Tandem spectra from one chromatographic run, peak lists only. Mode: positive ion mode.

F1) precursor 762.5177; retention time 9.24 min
101.0710 11
226.9514 18
255.1539 7
286.8557 6
305.8705 5
362.9260 5
389.2487 8
438.2923 5
438.7914 6
496.8283 5
505.3393 8
524.8311 5
525.8653 5
563.3801 9
727.9824 5
737.5002 6
739.5207 9
740.0189 7
759.1868 9
759.5096 8
760.0369 15
760.5361 6
762.5136 100

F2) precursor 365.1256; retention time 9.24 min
81.0707 7
90.9767 100
93.0584 7
129.9688 10
158.9660 63
159.9712 5
162.9912 6
164.0851 12
170.9638 5
184.8862 12
184.9741 7
226.9230 7
226.9553 58
243.1032 15
243.1885 6
252.8771 8
274.9223 8
295.9590 7
305.2020 6
320.8639 6
361.3876 7
362.2121 6
362.2409 11
362.7980 5
363.1429 7
363.2151 9
363.2468 17

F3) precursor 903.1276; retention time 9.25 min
99.0810 1
117.0895 1
158.9645 1
226.9523 3
337.1113 1
389.2510 1
430.9138 1
505.3379 2
566.8925 1
587.5508 1
588.5608 1
621.4182 1
679.4475 1
738.5071 1
873.0656 1
873.6075 3
874.1070 3
874.6122 2
875.1250 2
880.2792 1
880.5961 1
880.9312 1
881.2728 1
892.1608 1
899.2972 1
899.5753 1
899.6241 2
899.6823 2
900.1521 6
900.2894 1
900.6501 6
901.1535 4
901.4590 1
901.5253 1
901.6141 17
903.1285 100

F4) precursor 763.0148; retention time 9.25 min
81.0308 5
99.0844 6
101.0707 5
117.0923 6
157.1195 4
158.9665 5
226.9523 18
352.8061 4
371.2371 6
409.2729 5
430.9154 4
438.2930 7
496.3339 4
710.4826 5
710.9838 4
737.5128 4
739.5179 6
740.0078 5
759.5801 5
760.0510 6
760.5329 7
761.0406 6
763.0159 100

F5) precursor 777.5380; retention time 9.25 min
87.0443 5
90.9768 3
135.0043 2
157.1232 2
159.1383 2
200.9538 6
226.9484 6
228.0309 2
243.9429 2
264.1838 4
291.1251 2
337.1024 3
353.2323 3
354.9140 2
371.1519 2
429.2804 3
472.9235 2
487.7868 2
507.3127 2
507.8023 2
718.5222 2
729.0051 3
732.7703 2
739.0058 2
756.5117 3
766.9886 2
772.5245 2
774.0861 2
774.1873 4
774.5725 5
775.0634 7
775.5464 6
775.9741 2
777.5400 100

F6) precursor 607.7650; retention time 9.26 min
90.9771 33
117.0917 100
186.1246 36
226.9458 42
247.8452 49
267.1779 49
295.8665 35
305.8693 64
306.2085 35
389.2432 28
445.2816 30
447.3053 34
501.9660 26
543.3786 26
558.6982 32
563.3628 41
604.4206 29
604.4468 32
604.8505 29
605.4125 87
605.4554 49

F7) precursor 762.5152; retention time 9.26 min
101.0730 4
101.0978 3
157.1234 3
158.9640 3
215.1592 2
226.9514 9
267.1804 3
302.2129 3
305.8755 4
314.2064 2
331.2127 3
362.9299 3
498.9019 2
525.8604 2
554.3818 4
583.4043 3
739.5081 2
740.0109 4
744.8408 2
750.7798 2
758.5206 3
760.0323 7
760.4659 3
760.5352 6
762.5125 100

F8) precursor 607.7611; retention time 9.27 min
117.0928 89
157.1246 48
175.1356 63
206.1394 48
306.2055 37
387.2326 59
447.2906 100
448.2870 42
563.3736 44
594.4305 38
602.7623 58
604.1575 56
604.4200 56
605.3781 94
605.4205 60
605.4807 46

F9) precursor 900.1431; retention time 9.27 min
99.0796 26
117.0919 12
186.1235 11
206.1431 12
226.9508 72
302.1985 12
331.2087 18
352.7926 11
362.9259 11
389.2530 31
447.2983 22
505.3321 16
541.3130 10
563.3826 19
587.5381 23
588.5415 11
619.4044 11
621.4299 25
679.4594 22
737.5169 15
795.5455 22
814.5208 13
872.5811 12
880.6188 16
880.9471 16
881.2886 15
896.7131 13
897.6467 20
900.1431 100

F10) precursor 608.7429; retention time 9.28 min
81.0315 7
99.0816 5
101.0958 4
117.0926 5
175.1335 5
228.8152 4
233.1749 6
244.1676 6
247.8298 6
267.1807 8
331.2169 6
371.2407 4
409.2692 4
447.2971 5
505.3332 5
563.3768 5
590.4108 4
605.4821 4
606.4548 4
608.7426 100

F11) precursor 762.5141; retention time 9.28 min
101.0712 5
101.0925 6
117.0908 4
158.9640 7
184.8872 7
186.1273 7
226.9570 11
273.2029 4
305.8707 5
331.2137 4
447.2938 5
524.8305 4
641.9199 5
679.4660 5
710.9842 4
737.5018 4
739.5067 5
758.5244 7
759.5185 4
760.0366 14
760.5408 12
762.5117 100

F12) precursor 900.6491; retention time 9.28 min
87.0447 10
117.0933 14
158.9654 9
226.9503 27
271.1528 12
362.9301 13
430.9181 12
447.2915 17
505.3361 20
563.3743 17
563.9078 10
621.4175 10
679.4682 26
680.4680 10
737.5063 17
795.5470 16
853.5873 10
872.5912 10
880.2673 10
880.6318 14
892.1290 12
897.6624 13
898.6309 10
898.6646 12
899.1318 11
900.6439 100

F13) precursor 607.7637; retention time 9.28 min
186.1220 55
215.1445 69
247.8307 85
267.1682 42
302.7010 31
325.2259 43
389.2549 100
429.2751 31
438.2878 36
445.2853 32
447.2956 72
505.3378 50
561.3713 31
604.3878 53
604.4189 57
605.3759 40
607.7612 48

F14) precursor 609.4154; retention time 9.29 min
81.0332 1
117.0942 1
157.1026 1
157.1216 1
175.1339 1
186.1255 1
226.9572 1
233.1718 1
244.1699 1
247.8318 1
248.1675 1
267.1789 1
273.1903 1
286.8620 1
305.8739 1
409.2733 1
446.2788 1
447.2979 1
467.3093 1
505.3379 1
563.3797 1
609.4163 100

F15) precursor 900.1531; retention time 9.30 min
99.0799 19
117.0939 27
158.9649 23
175.1320 32
226.9504 44
389.2615 15
445.2776 18
447.2908 29
505.3367 31
563.3828 42
619.4099 34
621.4150 36
622.4274 24
679.4560 65
680.4589 18
735.4857 16
737.5095 25
793.5281 21
795.5352 19
796.5578 18
835.5733 16
851.5636 16
853.5767 23
880.6116 20
892.1443 16
897.6951 24
900.1538 100

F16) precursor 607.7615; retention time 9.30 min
81.0320 58
99.0799 49
117.0905 62
175.1321 47
186.1228 29
215.1490 43
244.1677 29
267.1797 31
286.8608 32
305.8716 32
351.2280 43
380.7478 35
389.2540 39
409.2774 41
409.7679 30
438.2967 38
447.3106 50
448.3023 31
505.3323 45
563.3858 100
605.4078 52

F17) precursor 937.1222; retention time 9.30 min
158.9649 5
184.8897 3
216.9177 4
226.9532 16
362.9403 4
430.9094 2
525.3700 2
566.8893 3
634.8892 3
872.5752 2
880.6144 3
901.6248 10
902.0280 3
902.1291 9
902.4382 3
902.4982 5
902.6308 96
903.0508 3
903.1299 100
903.4926 3
903.6325 41
904.1391 21
904.6343 7
904.9763 2
905.1306 5
933.6966 4
934.7032 5
937.1224 7

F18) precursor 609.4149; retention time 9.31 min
81.0318 1
117.0910 1
175.1344 1
186.1231 1
215.1453 1
228.8182 1
233.1754 1
247.8274 1
267.1796 1
389.2523 1
447.2934 1
505.3354 1
609.4147 100

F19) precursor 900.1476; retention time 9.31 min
99.0804 26
101.0968 12
117.0904 17
158.9633 18
186.1193 18
226.9492 29
273.1899 16
389.2534 25
429.2805 12
445.2815 12
447.2924 17
505.3374 23
563.3777 54
564.3792 13
621.4191 72
622.4250 12
677.4355 19
679.4623 29
737.5119 29
738.5043 19
795.5504 32
853.5939 27
854.5966 17
880.6180 14
898.1770 13
900.1508 100

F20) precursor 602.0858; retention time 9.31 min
81.0305 23
90.9762 15
99.0789 13
117.0912 18
135.0051 15
157.1248 11
158.9652 35
175.1344 29
186.1265 20
215.1407 12
226.9522 90
233.1764 18
244.1672 18
247.8334 37
267.1782 11
273.1866 15
294.9393 16
302.2133 14
380.2496 25
381.2514 14
389.2487 12
409.2696 29
409.7722 12
437.2785 13
438.2848 30
447.2948 42
467.3116 18
487.3218 11
496.3342 16
496.8271 11
505.3376 14
563.3803 17
599.4000 93
599.7355 100
600.0676 67
600.3972 26

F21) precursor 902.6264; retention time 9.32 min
389.2539 1
447.2946 1
621.4198 1
679.4578 1
737.5012 1
795.5480 1
853.5875 1
872.5890 1
873.0861 1
873.5772 1
899.6581 1
900.1490 4
900.6507 4
902.6281 100

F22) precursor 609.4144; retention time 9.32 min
81.0314 1
186.1227 1
215.1480 1
267.1758 1
305.8732 1
409.2709 1
447.2949 1
467.3096 1
503.3242 1
505.3365 1
563.3780 1
609.4150 100

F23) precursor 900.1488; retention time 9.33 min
87.0436 14
117.0920 18
175.1307 14
226.9522 28
331.2318 11
445.2789 10
447.2977 40
505.3373 35
506.3348 27
561.3494 11
563.3726 22
587.5488 10
619.4044 14
621.4202 26
622.4246 10
679.4652 44
735.4975 12
737.5051 33
738.5116 16
795.5497 23
796.5479 11
851.5701 11
853.5875 25
873.0921 14
880.6039 17
896.6344 12
900.1509 100

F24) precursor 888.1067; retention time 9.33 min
81.0316 3
87.0443 2
99.0795 4
101.0957 3
115.0762 2
117.0919 6
157.1236 4
175.1333 6
215.1452 6
226.9527 3
233.1775 2
244.1682 3
273.1848 5
291.2152 2
302.2108 6
360.2537 4
389.2610 3
447.2910 4
505.3384 4
561.3688 3
563.3783 4
621.4153 3
677.4319 2
679.4658 3
680.4688 2
737.5095 2
795.5508 3
835.5726 2
864.6006 6
865.0937 6
865.5903 3
885.1249 6
885.6192 8
886.1291 3
886.5992 11
888.1061 100

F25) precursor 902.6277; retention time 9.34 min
226.9524 1
447.2945 1
505.3312 1
563.3764 1
621.4219 1
679.4610 1
737.5067 1
795.5439 1
853.5856 1
872.5790 1
873.0838 1
899.6279 1
900.1519 4
900.6520 4
902.6274 100

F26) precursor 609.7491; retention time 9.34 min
99.0799 1
186.1220 1
215.1445 1
244.1647 1
247.8298 1
267.1779 1
351.2291 1
387.2358 1
389.2522 1
409.2707 1
447.2973 1
467.3102 1
505.3355 1
563.3876 1
609.7498 100

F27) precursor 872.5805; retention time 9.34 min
81.0312 1
87.0444 3
90.9753 1
101.0955 1
158.9660 2
175.1318 1
184.8923 1
200.1216 1
200.9528 1
203.1281 1
226.9517 4
258.1586 1
362.9308 1
363.9067 1
430.9129 1
475.2958 1
768.5376 1
799.8673 1
820.5649 2
823.5283 1
826.5703 1
827.0741 1
827.5748 1
837.4773 1
843.5729 1
844.5739 1
849.5758 13
850.0776 7
850.5760 3
851.0796 1
869.5839 1
869.6639 1
870.1017 8
870.5330 1
870.6060 8
872.5807 100

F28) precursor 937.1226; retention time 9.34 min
226.9498 5
362.9284 2
430.9120 2
872.5929 2
901.6151 6
902.1267 9
902.6297 100
903.1323 95
903.6329 46
904.1303 19
904.6415 5
933.6679 5

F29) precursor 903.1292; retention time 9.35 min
621.4173 1
679.4594 1
737.5080 1
872.5822 1
873.0860 1
900.1467 3
900.6508 4
901.1522 3
901.6198 6
903.1297 100

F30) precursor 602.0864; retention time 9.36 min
81.0302 20
101.0958 11
117.0904 16
158.9661 10
175.1374 14
186.1252 19
197.1113 12
226.9514 64
244.1669 15
247.8308 44
248.1619 18
273.1860 24
313.1931 9
331.2167 11
351.7284 11
352.8009 9
362.9282 16
371.2419 14
389.2543 19
409.2703 27
409.7669 12
429.2901 10
438.2877 13
438.7957 15
447.2928 24
466.2991 10
467.8026 14
487.3239 11
496.3274 11
496.8338 14
505.3358 12
525.3467 9
599.4044 95
599.7349 99
600.0663 100
600.4101 16

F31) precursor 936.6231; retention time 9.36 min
158.9645 4
226.9493 9
430.9175 2
880.6270 3
901.6335 4
902.1370 7
902.4512 3
902.6278 100
902.7491 3
903.1307 99
903.6297 53
904.0289 2
904.1335 17
904.6357 7
932.6506 3
933.1503 3
933.6089 2
933.6614 3
934.6966 3
936.6229 4

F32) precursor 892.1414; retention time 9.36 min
101.0958 8
115.0764 9
117.0902 15
157.1082 5
159.1410 5
175.1331 10
186.1248 12
197.1127 5
215.1451 6
216.9226 5
226.9542 5
233.1719 7
244.1647 18
273.1902 11
302.2073 8
331.2191 8
360.2487 6
389.2545 10
418.2982 5
447.2946 11
505.3378 11
563.3827 10
564.3839 6
621.4250 10
679.4646 13
737.5051 17
795.5463 10
853.5970 6
865.1027 12
865.6060 6
887.6049 32
888.0186 5
888.1063 100
888.6090 97
889.1146 33
889.6099 20

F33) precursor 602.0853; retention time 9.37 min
81.0309 18
99.0833 7
117.0909 28
157.1047 14
158.9654 23
186.1229 23
215.1439 15
226.9505 41
228.8163 17
233.1746 7
244.1644 21
247.8327 24
248.1627 17
273.1862 10
286.8535 8
302.2085 16
313.2000 8
314.2032 8
325.2246 10
362.9273 12
380.2483 17
389.2479 18
408.2596 8
409.2606 9
409.7760 10
410.2673 7
438.2903 27
438.7921 10
447.2891 14
467.3082 30
467.8141 16
505.3398 17
599.3986 100
599.7341 89
600.0701 37
600.4006 33

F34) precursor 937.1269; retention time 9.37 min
226.9510 12
880.6152 3
901.6313 5
902.1262 3
902.5150 3
902.6274 100
903.1251 75
903.6290 43
904.1286 20
904.6334 6
914.1096 3
933.1077 2
937.1199 5

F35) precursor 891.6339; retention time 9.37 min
99.0807 3
101.0959 3
117.0908 10
157.1054 3
157.1227 3
175.1319 3
186.1232 6
215.1536 3
226.9505 3
233.1689 4
244.1670 8
273.1857 10
360.2509 4
389.2593 4
447.2973 4
505.3433 8
506.3398 3
545.3700 3
563.3809 8
619.4064 4
621.4189 7
679.4640 5
737.4987 5
795.5369 3
853.5745 3
864.6058 8
865.1101 10
865.6021 6
887.1034 3
887.6029 68
888.1075 100
888.6061 62
889.1116 23
889.5889 5
889.6196 6
889.6643 7

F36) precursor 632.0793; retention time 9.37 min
158.9628 4
184.8910 3
222.9683 3
226.9499 16
326.8765 4
336.9491 2
362.9298 6
365.1315 2
409.2798 2
430.9092 3
503.3247 2
604.0602 3
608.7422 3
609.0680 3
609.4153 78
609.7508 100
610.0875 46
610.4150 10
610.7626 7
612.7385 2
628.3686 2
628.4136 3
628.6093 4
628.7615 12
629.0949 10
629.4579 8
629.5511 2
629.7654 9
630.1068 3

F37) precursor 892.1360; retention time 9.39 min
81.0306 5
99.0790 13
117.0909 11
158.9617 5
175.1328 15
215.1455 9
226.9526 14
233.1730 8
244.1649 12
273.1870 15
302.2128 7
303.2117 5
331.2263 17
332.2378 6
360.2389 6
389.2637 9
447.2979 9
505.3222 6
563.3773 15
621.4221 5
621.4462 6
679.4594 7
737.4979 10
795.5402 9
836.0846 5
853.5727 6
864.5922 5
865.0970 9
865.6126 11
887.5970 34
888.1042 100
888.4957 5
888.6077 96
889.0153 5
889.1043 41
889.6457 17

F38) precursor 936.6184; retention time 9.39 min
158.9631 4
226.9494 13
362.9307 3
430.9229 2
609.4217 2
880.6158 2
880.9540 4
882.6597 3
901.6282 3
902.1089 3
902.1555 2
902.6237 100
902.7673 3
903.0137 3
903.1274 81
903.6315 45
904.1301 16
904.6396 8
905.1418 3
932.1430 10
932.5959 4
932.6489 10
933.1553 5
933.6542 3
934.1493 3
934.6575 2
936.6179 4

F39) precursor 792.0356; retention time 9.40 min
157.1240 3
158.9635 6
186.1245 3
200.9535 3
206.1333 4
216.9247 4
226.9516 9
227.1933 3
264.1868 3
320.8662 3
465.2979 3
486.9348 3
591.4061 3
593.6752 4
657.4468 3
747.4800 5
756.4878 4
764.1918 5
765.1684 6
765.5236 6
768.5340 10
769.0399 10
769.5433 6
772.2765 3
788.0624 3
788.3148 3
788.5305 6
788.5829 3
788.6103 4
788.8828 4
789.0748 7
789.3291 4
789.5523 12
790.0219 5
790.1044 6
792.0430 100

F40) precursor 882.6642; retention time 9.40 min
87.0436 3
137.1101 3
158.9681 3
175.1410 3
184.8912 3
226.9533 13
380.2451 4
621.4304 3
698.9768 3
719.5151 3
802.8840 3
844.0707 3
844.5565 3
845.0799 4
864.0758 4
864.5854 3
864.6541 3
865.0995 3
865.1261 4
875.8065 3
878.5943 4
878.9724 3
879.0867 3
879.2921 3
879.5748 7
879.6591 3
879.7715 3
879.9395 3
880.0403 4
880.1589 3
880.2813 42
880.6144 78
880.9429 62
881.1267 4
882.6704 100

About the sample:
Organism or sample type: Homo sapiens
Instrument: maXis
Sample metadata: material: feces
Title: Danone fermentation study
